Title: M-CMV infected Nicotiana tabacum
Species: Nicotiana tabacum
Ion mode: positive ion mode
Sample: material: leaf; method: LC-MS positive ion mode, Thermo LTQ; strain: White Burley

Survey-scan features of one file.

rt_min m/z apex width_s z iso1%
4.92 610.6 1.4e4 3 - -
4.93 745.8 2.6e4 5 - -
4.93 523.4 2.5e4 6 - -
4.93 631.1 1.8e4 2 - -
4.93 423.4 1.4e4 7 - -
4.94 529.5 3.5e4 2 - -
4.94 974.3 3.4e4 4 - -
4.94 419.3 1.8e4 5 - -
4.94 155.1 1.8e4 15 - -
4.94 819.8 1.8e4 5 - -
4.94 623.0 1.6e4 3 - -
4.94 502.4 1.5e4 5 - -
4.94 244.3 6.4e4 2 - -
4.94 469.4 2.3e4 4 - -
4.94 417.3 2.1e4 6 - -
4.94 687.5 2.1e4 4 - -
4.94 420.5 2.0e4 4 - -
4.94 885.1 1.4e4 4 - -
4.95 733.7 5.4e4 2 - -
4.95 684.1 5.2e4 2 1 46
4.95 375.4 5.2e4 2 - -
4.95 705.3 4.8e4 2 - -
4.95 227.1 4.4e4 2 - -
4.95 418.3 3.1e4 2 - -
4.95 795.9 2.2e4 9 - -
4.95 722.6 2.1e4 3 - -
4.95 725.7 2.1e4 7 - -
4.95 747.4 2.0e4 1 - -
4.95 859.6 1.9e4 3 - -
4.95 741.5 1.8e4 2 - -
4.95 452.4 1.6e4 2 - -
4.95 416.3 1.5e4 2 - -
4.96 879.8 5.6e4 2 - -
4.96 387.4 2.7e4 4 - -
4.96 555.5 2.5e4 2 - -
4.96 242.2 2.4e4 2 - -
4.96 794.7 2.3e4 3 - -
4.96 455.4 2.3e4 5 - -
4.96 450.3 2.1e4 4 - -
4.96 395.3 2.0e4 8 - -
